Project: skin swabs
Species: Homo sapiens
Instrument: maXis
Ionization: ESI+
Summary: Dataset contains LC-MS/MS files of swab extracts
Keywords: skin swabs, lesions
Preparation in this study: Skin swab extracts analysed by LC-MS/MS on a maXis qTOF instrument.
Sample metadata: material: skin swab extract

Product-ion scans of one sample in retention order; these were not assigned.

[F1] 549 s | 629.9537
Very strong (over 70%): [214.1486 173.1539 115.1110]
Strong (30 to 70%): [330.2372 601.4304 233.1745 228.1179 218.7979 627.4923 101.0938 186.1217 544.4109 621.4025 174.1535 272.1936 423.2411]
Medium (10 to 30%): [115.1329 445.0029]

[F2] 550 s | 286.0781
Very strong (over 70%): [228.1186]
Strong (30 to 70%): [243.8851 80.9474 245.8762 263.8933]
Medium (10 to 30%): [229.1221 228.8875 281.9023 116.9717 85.1010 215.9851 229.1016 238.8634 279.9009 241.8992 261.8906]
Weak (up to 10%): [284.3148]

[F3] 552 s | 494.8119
Very strong (over 70%): [228.1217]
Strong (30 to 70%): [318.7948 408.7809 381.8072 471.8065 489.8065 98.9823 475.3904 310.0341 274.8038 197.1878 336.7956 467.8427]
Medium (10 to 30%): [476.8476 453.8062 229.8030 262.8527 363.7837]

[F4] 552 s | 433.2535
Very strong (over 70%): [228.1185]
Medium (10 to 30%): [229.1235 198.0364 192.0167 305.1192]
Weak (up to 10%): [431.2074 177.0461 231.0305 167.0673 262.8481 293.2088 355.1507 390.1451 389.7510 404.8128 359.9952]

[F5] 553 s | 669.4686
Very strong (over 70%): [669.4664]
Weak (up to 10%): [115.1129 173.1539 237.8287 454.3107 666.9811 231.1978 229.1322 375.2057 243.1728 551.6276 666.5434 331.2028 667.4425 505.3316 525.5070 606.8765 443.2735]

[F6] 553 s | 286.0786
Very strong (over 70%): [228.1192]
Medium (10 to 30%): [215.8872 217.8842 243.8822 284.2942 229.1232 226.2130 261.8991 236.9157 282.9011 109.0996]
Weak (up to 10%): [112.1159 279.9704 210.8740]

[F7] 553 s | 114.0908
Very strong (over 70%): [114.0897]
Weak (up to 10%): [96.0780]

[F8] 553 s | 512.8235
Very strong (over 70%): [510.5821 228.1218]
Strong (30 to 70%): [229.1199 469.3336 408.8048 230.1316]
Medium (10 to 30%): [208.0976 510.3440 326.0184 320.7973 470.9739 164.9451 466.1209 471.8074 281.1845 509.5909 472.7653 471.3397]

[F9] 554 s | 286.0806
Very strong (over 70%): [228.1219]
Medium (10 to 30%): [243.8848 229.1231 267.1726 198.0848 80.9481 194.1519]
Weak (up to 10%): [122.0931 261.8954 230.8658 284.3264 202.0146 284.1275 123.1161 235.8730 264.9533 204.8634 235.9102]

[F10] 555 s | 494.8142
Very strong (over 70%): [471.7980 228.1233]
Strong (30 to 70%): [489.8161 336.7984 214.0325 317.7940 162.8766 133.0835 290.9457 280.8763 381.7969 110.0716 475.3870 410.8160]
Medium (10 to 30%): [381.2776 285.0769 229.1190 402.8933]

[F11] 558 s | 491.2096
Very strong (over 70%): [286.0814 228.1209]
Strong (30 to 70%): [487.8183 377.9763]
Medium (10 to 30%): [141.1669 267.1203 381.8082 429.2226 450.4286 107.9707 447.8170 339.1395 489.3988 196.8676 284.1528 118.9607 378.2281 303.1260]

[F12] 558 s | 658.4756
Very strong (over 70%): [173.1530]
Strong (30 to 70%): [115.1097 117.0902 214.1533 231.1930]
Medium (10 to 30%): [175.1299 243.1735 228.1184 347.2728 289.2404 185.1316 369.2588 371.2424 301.2196 233.1749 272.1999 291.2136 251.1870]
